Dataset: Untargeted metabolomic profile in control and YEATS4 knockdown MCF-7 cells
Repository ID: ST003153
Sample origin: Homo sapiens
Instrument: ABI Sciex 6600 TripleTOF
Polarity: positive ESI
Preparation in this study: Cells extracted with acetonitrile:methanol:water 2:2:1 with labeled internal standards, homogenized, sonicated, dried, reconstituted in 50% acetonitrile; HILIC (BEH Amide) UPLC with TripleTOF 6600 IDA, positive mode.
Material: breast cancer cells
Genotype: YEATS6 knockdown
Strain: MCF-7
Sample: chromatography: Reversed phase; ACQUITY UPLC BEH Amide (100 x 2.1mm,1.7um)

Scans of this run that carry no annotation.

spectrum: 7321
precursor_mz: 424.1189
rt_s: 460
mz: [84.046, 97.030, 99.041, 114.002, 130.050, 156.015, 162.024, 174.037, 175.011, 184.082, 190.021, 192.039, 206.063, 213.039, 214.020, 231.049, 232.039, 241.028, 259.048, 260.035, 277.055, 278.047, 295.072, 297.060, 303.070, 304.025, 349.082, 364.915]
y: [7, 9, 3, 7, 9, 13, 7, 7, 6, 7, 6, 80, 14, 6, 57, 7, 6, 10, 100, 25, 15, 4, 22, 4, 4, 4, 38, 6]

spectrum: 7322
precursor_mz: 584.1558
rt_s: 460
mz: [170.050, 177.038, 204.041, 211.027, 231.051, 235.031, 245.084, 261.067, 265.038, 277.059, 279.072, 305.038, 306.087, 334.067, 352.079, 355.089, 362.059, 380.076, 406.086, 434.077, 437.095, 446.088, 455.109, 464.096, 491.109, 509.123, 566.152, 584.153]
y: [7, 13, 9, 33, 33, 23, 5, 5, 7, 21, 12, 71, 5, 4, 7, 15, 7, 50, 7, 13, 11, 7, 100, 6, 5, 81, 4, 69]

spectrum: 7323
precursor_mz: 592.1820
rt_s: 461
mz: [177.038, 184.082, 185.078, 198.096, 204.036, 211.035, 231.047, 235.027, 238.853, 244.055, 245.053, 252.119, 257.167, 277.066, 277.715, 280.052, 287.026, 305.041, 343.030, 350.038, 409.116, 455.106, 509.133, 515.096, 533.106, 574.179, 584.157, 592.190]
y: [8, 21, 8, 8, 8, 8, 13, 13, 8, 8, 8, 8, 8, 8, 8, 8, 8, 17, 13, 8, 58, 21, 17, 13, 88, 23, 34, 100]

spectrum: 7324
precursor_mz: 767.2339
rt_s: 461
mz: [86.097, 125.005, 184.078, 767.231]
y: [3, 3, 100, 4]

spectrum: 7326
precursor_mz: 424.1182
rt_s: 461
mz: [84.047, 114.005, 129.070, 130.053, 156.015, 162.028, 174.031, 175.011, 186.026, 190.021, 192.039, 213.041, 214.022, 231.053, 232.035, 241.037, 259.048, 260.030, 277.059, 278.038, 295.072, 297.067, 331.071, 343.068, 349.084, 361.083, 407.095]
y: [9, 5, 2, 8, 14, 6, 9, 2, 3, 3, 81, 4, 40, 5, 9, 18, 100, 21, 18, 3, 13, 3, 3, 2, 19, 3, 3]

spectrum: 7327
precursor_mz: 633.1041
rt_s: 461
mz: [80.001, 82.912, 86.099, 156.013, 174.024, 184.082, 185.086, 185.853, 190.118, 192.039, 197.132, 206.063, 214.022, 241.043, 245.125, 250.099, 259.048, 260.037, 277.059, 278.049, 286.036, 295.086, 298.136, 299.095, 305.256, 349.087, 367.149, 633.106]
y: [3, 3, 6, 3, 6, 100, 3, 3, 3, 18, 3, 3, 9, 3, 3, 3, 23, 5, 3, 3, 8, 3, 3, 3, 3, 5, 3, 8]

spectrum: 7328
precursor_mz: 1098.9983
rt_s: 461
mz: [129.108, 184.078, 262.062, 316.183, 328.870, 330.938, 333.821, 334.956, 367.162, 481.868, 503.497, 520.940, 589.539, 612.292, 643.384, 643.887, 661.523, 855.454, 865.442, 903.161, 1001.206, 1081.241, 1081.384, 1094.628, 1094.967, 1095.400, 1095.623, 1098.998]
y: [2, 5, 1, 2, 1, 1, 1, 1, 2, 2, 2, 2, 2, 2, 3, 3, 2, 2, 2, 2, 2, 2, 2, 2, 2, 2, 2, 100]

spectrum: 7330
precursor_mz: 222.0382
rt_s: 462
mz: [45.035, 52.013, 54.989, 57.047, 61.972, 71.074, 71.952, 81.042, 84.047, 86.100, 87.046, 96.998, 98.979, 101.061, 104.108, 110.029, 113.907, 116.997, 118.140, 118.932, 130.952, 131.059, 138.968, 142.118, 143.969, 148.966, 153.024, 162.952]
y: [3, 3, 5, 3, 3, 11, 3, 3, 3, 17, 8, 3, 100, 3, 3, 3, 3, 3, 3, 3, 5, 3, 8, 3, 3, 8, 3, 8]

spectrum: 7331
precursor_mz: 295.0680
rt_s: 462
mz: [41.036, 59.033, 70.067, 75.951, 83.869, 84.046, 84.905, 86.095, 95.054, 98.063, 98.985, 104.110, 105.117, 125.005, 128.043, 130.055, 136.924, 140.022, 149.021, 156.010, 162.947, 166.078, 184.080, 201.052, 214.024, 218.088, 242.926, 259.043]
y: [33, 33, 33, 33, 33, 33, 33, 33, 33, 67, 67, 67, 33, 33, 33, 33, 33, 33, 33, 67, 33, 33, 100, 67, 67, 67, 67, 67]

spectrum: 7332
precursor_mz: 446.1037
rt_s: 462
mz: [86.098, 104.115, 105.112, 152.036, 167.046, 172.994, 177.072, 184.080, 203.048, 214.024, 217.064, 221.059, 236.139, 251.069, 260.037, 278.087, 279.067, 291.056, 296.096, 299.039, 312.066, 317.051, 368.928, 383.077, 389.077, 401.080, 428.089, 446.102]
y: [4, 4, 4, 6, 6, 6, 6, 6, 8, 4, 8, 21, 4, 10, 8, 35, 36, 4, 27, 6, 4, 79, 4, 6, 8, 15, 10, 100]

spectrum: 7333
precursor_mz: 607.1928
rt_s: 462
mz: [184.078]
y: [100]

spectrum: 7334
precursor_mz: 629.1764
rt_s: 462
mz: [146.986, 184.078, 206.063, 531.106, 611.145, 629.169]
y: [8, 34, 100, 3, 3, 6]

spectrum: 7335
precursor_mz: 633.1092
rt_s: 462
mz: [46.973, 104.111, 139.940, 161.151, 176.002, 177.018, 181.129, 184.080, 184.876, 186.068, 201.008, 206.059, 208.071, 267.832, 270.321, 275.790, 277.344, 278.103, 286.034, 349.394, 356.162, 358.859, 360.149, 363.900, 370.774, 426.312, 433.175, 572.140]
y: [5, 5, 2, 2, 2, 2, 2, 100, 2, 2, 2, 12, 2, 2, 2, 2, 5, 2, 7, 2, 2, 2, 2, 2, 2, 5, 5, 5]

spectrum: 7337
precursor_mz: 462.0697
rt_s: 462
mz: [40.024, 72.056, 73.048, 147.073, 182.994, 184.085, 223.082, 237.032, 238.890, 289.034, 290.098, 294.054, 295.028, 299.049, 302.065, 304.057, 312.064, 324.993, 328.050, 333.033, 341.044, 342.912, 346.055, 361.048, 364.035, 374.257, 429.116, 429.314]
y: [25, 25, 50, 25, 25, 100, 25, 25, 25, 50, 25, 50, 25, 25, 25, 25, 100, 25, 25, 25, 100, 25, 50, 25, 25, 25, 25, 25]

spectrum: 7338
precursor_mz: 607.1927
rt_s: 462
mz: [86.100, 184.078]
y: [2, 100]

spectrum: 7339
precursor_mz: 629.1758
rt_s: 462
mz: [146.990, 184.076, 206.061, 367.154, 368.165, 518.069, 531.086, 607.344, 629.180]
y: [5, 36, 100, 3, 3, 3, 3, 3, 5]

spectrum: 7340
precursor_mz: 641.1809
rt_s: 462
mz: [184.076, 199.082, 206.061, 211.027, 231.047, 235.029, 235.740, 240.160, 257.095, 269.197, 272.004, 275.783, 297.176, 334.057, 336.107, 344.202, 355.102, 372.074, 374.042, 378.970, 409.107, 437.089, 445.058, 482.026, 493.045, 512.137, 566.145, 641.176]
y: [50, 17, 84, 33, 33, 33, 17, 17, 17, 17, 17, 17, 17, 33, 17, 33, 17, 17, 17, 33, 17, 33, 17, 33, 17, 84, 84, 100]

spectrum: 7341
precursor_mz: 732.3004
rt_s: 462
mz: [184.084, 198.880, 205.112, 206.065, 214.078, 234.122, 245.125, 254.178, 265.296, 279.897, 282.262, 288.036, 289.883, 306.131, 310.138, 318.276, 320.697, 327.135, 367.160, 407.934, 411.111, 424.118, 425.134, 566.139, 634.114, 641.169, 714.278, 732.291]
y: [14, 7, 7, 7, 7, 7, 7, 7, 7, 14, 7, 7, 7, 7, 7, 7, 7, 14, 14, 14, 14, 14, 20, 14, 14, 14, 20, 100]

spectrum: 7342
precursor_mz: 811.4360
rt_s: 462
mz: [70.068, 74.061, 86.096, 90.024, 94.907, 101.071, 184.082, 204.105, 212.793, 247.152, 294.191, 304.292, 305.880, 307.798, 367.157, 389.127, 505.050, 543.311, 639.238, 640.678, 703.390, 709.744, 732.303, 808.241, 808.441, 808.940, 809.112, 811.444]
y: [2, 2, 2, 2, 2, 2, 3, 1, 1, 1, 1, 2, 1, 2, 2, 2, 2, 2, 2, 2, 2, 2, 2, 2, 2, 2, 3, 100]

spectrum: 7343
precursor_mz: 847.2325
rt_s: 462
mz: [181.142, 182.863, 184.078, 188.140, 191.037, 199.078, 212.211, 213.094, 219.064, 233.910, 295.067, 424.115, 424.257, 427.764, 428.049, 440.032, 442.796, 446.120, 537.851, 565.768, 615.221, 725.167, 811.240, 811.436, 811.649, 811.845, 812.045, 847.228]
y: [4, 4, 95, 4, 4, 4, 4, 4, 4, 4, 9, 40, 4, 4, 4, 4, 4, 4, 9, 9, 9, 13, 13, 84, 100, 31, 18, 18]

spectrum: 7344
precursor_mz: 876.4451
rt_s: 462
mz: [184.084, 190.950, 195.109, 204.099, 206.127, 211.969, 218.131, 240.104, 255.295, 257.309, 261.758, 265.818, 269.167, 367.149, 424.121, 434.244, 450.742, 451.225, 454.228, 466.072, 483.975, 514.283, 811.428, 811.641, 811.841, 858.420, 859.437, 876.445]
y: [2, 1, 1, 1, 1, 1, 1, 1, 1, 1, 1, 1, 1, 2, 2, 2, 1, 1, 1, 1, 1, 2, 3, 2, 2, 4, 4, 100]

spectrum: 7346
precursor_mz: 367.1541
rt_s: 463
mz: [86.099, 104.111, 125.004, 184.080]
y: [4, 16, 2, 100]

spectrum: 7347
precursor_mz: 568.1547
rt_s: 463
mz: [86.098, 104.110, 125.004, 184.080]
y: [3, 12, 2, 100]

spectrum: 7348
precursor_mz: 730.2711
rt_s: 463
mz: [70.066, 73.084, 104.114, 145.962, 158.818, 167.095, 172.147, 177.830, 184.076, 191.078, 204.079, 205.065, 205.849, 217.138, 302.862, 308.015, 327.178, 342.834, 355.984, 360.133, 362.363, 366.153, 367.149, 371.709, 415.737, 421.104, 632.059, 730.281]
y: [9, 9, 18, 9, 9, 9, 9, 9, 26, 9, 9, 9, 9, 9, 9, 9, 9, 9, 9, 9, 9, 9, 44, 9, 9, 9, 18, 100]

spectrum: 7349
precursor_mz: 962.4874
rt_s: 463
mz: [72.083, 86.096, 184.084, 242.122, 248.942, 254.144, 254.972, 256.721, 258.173, 281.901, 367.160, 374.181, 375.188, 381.263, 414.117, 541.288, 627.327, 628.348, 629.349, 691.299, 730.270, 738.397, 796.902, 892.969, 945.476, 956.510, 956.844, 959.084]
y: [25, 25, 38, 25, 13, 13, 13, 13, 13, 13, 38, 100, 50, 25, 38, 25, 50, 38, 25, 25, 25, 25, 25, 25, 25, 25, 25, 25]

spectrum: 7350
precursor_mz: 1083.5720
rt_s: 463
mz: [184.082, 203.112, 235.104, 259.113, 346.129, 364.142, 367.154, 370.141, 388.155, 493.191, 542.289, 612.348, 624.247, 752.355, 912.503, 957.518, 958.001, 958.523, 962.295, 982.515, 983.564, 1022.530, 1023.029, 1066.045, 1066.540, 1074.583, 1075.048, 1075.541]
y: [9, 3, 7, 3, 4, 19, 3, 3, 3, 4, 4, 4, 6, 7, 4, 4, 13, 4, 4, 4, 4, 41, 15, 16, 6, 6, 100, 39]

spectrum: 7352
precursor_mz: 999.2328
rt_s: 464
mz: [70.067, 72.083, 86.098, 184.078, 203.112, 204.095, 323.007, 331.179, 339.154, 367.154, 379.449, 403.208, 475.237, 550.822, 554.850, 572.214, 652.194, 692.138, 703.905, 748.432, 852.181, 873.523, 882.038, 901.009, 929.559, 938.531, 939.070, 999.220]
y: [6, 4, 6, 15, 5, 4, 4, 5, 4, 15, 4, 4, 5, 4, 4, 5, 9, 4, 4, 4, 5, 5, 4, 4, 4, 5, 4, 100]

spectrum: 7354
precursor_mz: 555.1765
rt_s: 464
mz: [104.110, 130.058, 177.031, 184.078, 186.137, 191.955, 192.130, 199.082, 199.948, 205.956, 206.059, 211.029, 212.037, 216.999, 218.264, 231.051, 235.029, 265.035, 287.150, 297.081, 351.099, 364.070, 409.096, 426.129, 480.155, 537.160, 538.160, 555.181]
y: [20, 8, 12, 20, 4, 4, 4, 8, 4, 4, 12, 12, 4, 4, 4, 31, 12, 8, 8, 100, 12, 8, 16, 39, 12, 20, 16, 16]

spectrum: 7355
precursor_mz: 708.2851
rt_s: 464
mz: [104.108, 126.060, 136.081, 138.062, 163.065, 168.072, 184.074, 186.080, 204.091, 222.110, 297.079, 297.925, 299.110, 301.721, 304.177, 308.099, 325.137, 366.161, 368.154, 384.161, 476.255, 528.211, 546.227, 586.060, 610.066, 690.280, 703.099, 708.285]
y: [5, 5, 5, 8, 8, 8, 8, 10, 100, 60, 3, 3, 3, 3, 3, 3, 5, 13, 5, 29, 5, 13, 15, 5, 5, 8, 5, 5]

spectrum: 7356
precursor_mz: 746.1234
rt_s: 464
mz: [70.067, 115.088, 184.078, 193.813, 204.093, 221.030, 232.099, 237.177, 237.896, 245.075, 247.837, 249.941, 281.147, 302.053, 308.102, 348.082, 367.136, 428.057, 432.243, 550.215, 577.119, 593.295, 594.052, 606.049, 624.057, 648.027, 729.097, 735.166]
y: [35, 11, 17, 11, 11, 11, 6, 6, 6, 6, 6, 11, 11, 11, 11, 11, 11, 11, 11, 11, 11, 11, 17, 22, 17, 11, 100, 11]

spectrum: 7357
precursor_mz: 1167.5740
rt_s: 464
mz: [70.067, 184.080, 216.941, 333.934, 339.683, 343.425, 346.037, 348.394, 357.285, 367.157, 413.305, 546.296, 554.277, 566.303, 573.270, 578.275, 582.235, 586.244, 588.318, 588.823, 591.793, 592.361, 594.035, 623.826, 729.097, 746.273, 834.448, 1046.837]
y: [15, 100, 15, 8, 8, 8, 8, 8, 8, 15, 15, 15, 15, 8, 8, 15, 8, 8, 8, 8, 8, 8, 8, 8, 15, 15, 15, 15]

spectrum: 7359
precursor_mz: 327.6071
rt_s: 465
mz: [71.885, 74.010, 76.042, 80.977, 84.046, 85.055, 86.102, 114.000, 116.062, 126.065, 127.058, 130.055, 131.052, 136.046, 140.022, 142.056, 145.060, 148.964, 153.080, 154.078, 162.031, 170.035, 171.083, 172.082, 177.042, 214.142, 231.053, 243.050]
y: [4, 13, 9, 4, 100, 9, 4, 4, 4, 9, 4, 42, 4, 4, 13, 9, 9, 4, 9, 4, 4, 13, 58, 13, 18, 9, 9, 28]

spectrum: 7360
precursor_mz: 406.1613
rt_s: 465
mz: [84.046, 97.030, 98.036, 102.058, 130.053, 131.036, 146.986, 148.063, 168.076, 170.033, 171.099, 173.013, 184.082, 186.886, 196.068, 206.069, 214.082, 214.996, 223.068, 241.098, 242.074, 245.073, 259.115, 260.091, 269.135, 277.115, 289.197, 297.118]
y: [32, 12, 8, 19, 37, 4, 8, 100, 4, 4, 4, 4, 15, 4, 4, 8, 26, 4, 4, 8, 12, 4, 4, 15, 4, 31, 4, 4]

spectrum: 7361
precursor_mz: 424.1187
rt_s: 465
mz: [84.050, 97.030, 116.018, 130.052, 140.024, 148.065, 156.010, 162.037, 174.029, 175.011, 186.028, 192.039, 206.063, 214.022, 231.053, 232.031, 240.036, 241.035, 259.048, 260.028, 277.061, 278.042, 295.062, 297.067, 331.076, 349.082, 407.095, 424.121]
y: [4, 2, 4, 6, 4, 5, 12, 5, 16, 6, 5, 100, 4, 44, 13, 14, 4, 8, 77, 22, 9, 5, 14, 4, 4, 18, 4, 4]

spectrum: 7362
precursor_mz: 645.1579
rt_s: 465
mz: [70.067, 120.083, 179.048, 184.076, 192.043, 199.078, 206.061, 209.005, 214.022, 222.036, 231.049, 232.035, 241.035, 242.996, 245.057, 259.054, 266.997, 267.294, 274.115, 277.057, 295.074, 387.059, 441.079, 516.111, 570.135, 582.120, 627.151, 645.150]
y: [12, 12, 12, 12, 18, 12, 6, 6, 29, 12, 12, 12, 6, 6, 6, 24, 6, 6, 18, 12, 24, 65, 24, 100, 24, 12, 18, 64]

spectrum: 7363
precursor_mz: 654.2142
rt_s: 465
mz: [171.085, 177.038, 184.080, 211.080, 231.045, 245.068, 288.067, 306.092, 337.110, 352.121, 355.089, 381.102, 387.070, 421.096, 433.105, 459.111, 466.118, 484.136, 487.109, 508.125, 516.111, 525.173, 550.152, 562.150, 619.187, 636.204, 637.182, 654.216]
y: [8, 5, 3, 3, 3, 5, 3, 5, 3, 3, 16, 6, 5, 8, 5, 5, 5, 5, 6, 6, 5, 28, 8, 16, 5, 14, 14, 100]

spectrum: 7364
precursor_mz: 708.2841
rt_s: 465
mz: [84.047, 126.062, 168.074, 177.038, 184.080, 186.089, 204.095, 222.107, 225.020, 231.051, 256.077, 266.132, 271.087, 299.125, 347.092, 355.094, 366.145, 367.146, 384.172, 525.169, 528.224, 546.227, 562.146, 586.087, 636.200, 637.186, 654.206, 690.268]
y: [7, 13, 7, 13, 27, 7, 100, 66, 7, 7, 7, 7, 7, 7, 7, 7, 20, 7, 27, 27, 20, 13, 13, 13, 13, 27, 54, 13]

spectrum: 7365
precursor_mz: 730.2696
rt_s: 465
mz: [70.066, 104.110, 184.084, 186.091, 197.096, 198.106, 204.093, 205.768, 206.057, 212.133, 213.137, 215.144, 220.026, 222.086, 223.784, 233.139, 269.892, 326.172, 367.160, 380.227, 384.406, 385.126, 389.133, 393.199, 423.276, 553.288, 572.221, 730.273]
y: [4, 4, 6, 2, 2, 2, 2, 2, 2, 2, 2, 2, 4, 2, 2, 2, 2, 2, 6, 2, 2, 2, 4, 2, 4, 4, 4, 100]

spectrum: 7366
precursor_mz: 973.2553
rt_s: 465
mz: [184.085, 250.154, 262.217, 270.335, 367.162, 370.150, 371.866, 372.194, 381.228, 382.686, 430.337, 439.210, 483.774, 550.241, 649.147, 666.161, 730.277, 735.097, 769.927, 771.944, 798.744, 821.113, 822.451, 865.430, 930.823, 956.240, 966.502, 970.220]
y: [17, 6, 6, 6, 11, 6, 6, 6, 6, 6, 6, 6, 11, 11, 23, 100, 23, 11, 11, 11, 6, 17, 11, 11, 11, 56, 11, 11]

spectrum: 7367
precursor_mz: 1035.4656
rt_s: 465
mz: [184.080, 237.742, 240.130, 242.111, 257.151, 267.062, 346.398, 350.185, 353.198, 355.383, 362.112, 364.700, 365.266, 367.146, 375.934, 379.753, 389.133, 405.019, 405.296, 406.097, 413.797, 548.094, 666.154, 831.435, 973.229, 973.519, 1000.126, 1035.469]
y: [20, 5, 5, 5, 5, 5, 5, 5, 5, 5, 5, 5, 5, 15, 5, 5, 5, 5, 5, 5, 5, 10, 20, 10, 10, 10, 10, 100]

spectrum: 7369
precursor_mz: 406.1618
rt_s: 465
mz: [84.047, 97.037, 98.039, 102.062, 123.948, 130.055, 148.065, 150.059, 155.191, 161.104, 168.074, 174.027, 184.082, 189.044, 194.081, 195.093, 196.064, 206.063, 214.078, 223.074, 241.091, 242.072, 259.111, 260.082, 277.120, 354.104, 389.138, 406.165]
y: [22, 5, 5, 28, 3, 60, 100, 3, 3, 3, 11, 5, 11, 3, 3, 3, 8, 5, 17, 5, 5, 5, 5, 17, 13, 5, 5, 5]

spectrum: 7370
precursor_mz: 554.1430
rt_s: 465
mz: [128.870, 145.025, 148.063, 176.006, 184.080, 185.055, 185.176, 185.785, 201.054, 206.063, 209.891, 217.020, 220.043, 226.957, 236.137, 244.734, 248.847, 260.080, 260.953, 269.779, 274.830, 275.293, 277.110, 281.847, 285.048, 301.687, 334.072, 433.126]
y: [33, 33, 67, 33, 100, 33, 33, 33, 33, 67, 33, 33, 33, 33, 33, 33, 33, 33, 33, 33, 33, 33, 33, 33, 33, 67, 67, 67]

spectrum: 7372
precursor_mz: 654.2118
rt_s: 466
mz: [130.053, 171.083, 177.040, 184.087, 231.053, 306.087, 330.087, 332.110, 355.083, 358.066, 381.104, 409.099, 421.102, 433.102, 459.111, 475.121, 484.136, 487.121, 508.137, 525.160, 534.151, 550.156, 562.140, 595.176, 619.183, 636.207, 637.186, 654.209]
y: [1, 15, 3, 1, 1, 1, 1, 2, 8, 1, 6, 2, 4, 3, 2, 1, 7, 4, 5, 26, 3, 5, 9, 1, 3, 6, 13, 100]

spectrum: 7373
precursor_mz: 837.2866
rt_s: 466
mz: [44.051, 70.066, 72.087, 136.081, 155.089, 156.080, 169.091, 184.080, 243.105, 284.152, 313.174, 330.156, 346.165, 367.149, 415.219, 418.513, 421.093, 437.801, 441.747, 525.173, 528.250, 530.008, 538.284, 564.799, 654.209, 819.266, 820.256, 837.288]
y: [3, 10, 3, 3, 3, 3, 3, 100, 3, 3, 3, 3, 3, 5, 3, 3, 3, 3, 3, 5, 3, 3, 3, 5, 29, 6, 8, 43]

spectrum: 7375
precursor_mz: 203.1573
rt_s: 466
mz: [46.067, 57.047, 70.067, 71.062, 72.082, 86.099, 88.089, 104.108, 115.089, 116.074, 118.923, 125.004, 148.966, 158.132, 162.950]
y: [6, 2, 100, 40, 4, 4, 11, 4, 3, 16, 3, 2, 2, 8, 6]

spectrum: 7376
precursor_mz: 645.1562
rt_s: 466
mz: [70.066, 116.074, 162.033, 173.015, 179.056, 184.078, 206.059, 209.021, 231.055, 243.002, 245.068, 257.088, 288.072, 308.116, 328.157, 330.039, 357.806, 367.168, 372.053, 387.067, 389.127, 441.074, 498.094, 516.114, 547.068, 570.125, 627.154, 645.161]
y: [10, 5, 5, 5, 10, 13, 8, 5, 13, 5, 5, 5, 5, 5, 5, 5, 5, 5, 5, 81, 5, 28, 13, 100, 8, 35, 22, 83]

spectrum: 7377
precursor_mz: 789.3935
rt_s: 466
mz: [70.068, 72.085, 86.100, 136.081, 184.082, 233.136, 373.230, 374.140, 387.070, 422.689, 445.168, 445.717, 446.215, 460.223, 462.478, 465.238, 466.297, 469.745, 470.232, 472.188, 482.421, 503.065, 516.117, 607.700, 645.164, 757.413, 771.394, 789.390]
y: [7, 11, 7, 7, 7, 7, 7, 7, 11, 7, 4, 4, 4, 4, 4, 4, 4, 4, 4, 4, 7, 7, 7, 7, 7, 7, 14, 100]

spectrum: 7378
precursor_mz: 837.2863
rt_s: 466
mz: [70.066, 72.081, 86.099, 124.999, 136.079, 156.082, 159.095, 184.082, 206.057, 222.030, 261.140, 268.172, 367.162, 426.219, 470.250, 654.224, 661.324, 665.309, 673.308, 675.323, 735.383, 789.394, 797.739, 815.417, 816.480, 820.235, 826.413, 837.292]
y: [13, 5, 8, 5, 5, 5, 5, 100, 5, 5, 5, 5, 5, 5, 5, 10, 5, 5, 5, 5, 5, 10, 5, 5, 5, 5, 5, 37]

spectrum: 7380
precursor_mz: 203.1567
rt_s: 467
mz: [46.066, 70.067, 71.062, 72.082, 88.089, 116.073, 158.136, 162.950]
y: [16, 100, 32, 5, 16, 19, 8, 5]

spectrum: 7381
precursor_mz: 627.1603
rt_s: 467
mz: [70.067, 88.087, 105.114, 118.925, 130.052, 181.064, 184.078, 191.057, 206.059, 211.029, 223.087, 231.062, 233.064, 288.082, 297.081, 307.074, 340.082, 351.178, 361.078, 363.086, 367.146, 369.099, 389.141, 436.111, 454.129, 498.110, 529.135, 627.158]
y: [46, 30, 30, 46, 30, 30, 46, 61, 30, 100, 30, 46, 30, 30, 30, 61, 30, 30, 30, 30, 30, 61, 30, 46, 46, 76, 46, 61]

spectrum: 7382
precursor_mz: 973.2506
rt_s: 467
mz: [70.066, 104.057, 184.076, 273.980, 308.111, 316.161, 367.152, 372.102, 387.194, 397.435, 436.114, 457.237, 551.251, 591.133, 609.136, 666.154, 700.873, 826.106, 826.599, 827.476, 864.471, 875.240, 894.457, 938.230, 956.232, 967.547, 970.539, 973.260]
y: [12, 8, 25, 8, 8, 12, 12, 8, 8, 8, 8, 8, 8, 8, 8, 25, 8, 8, 8, 8, 8, 8, 8, 12, 100, 8, 8, 50]
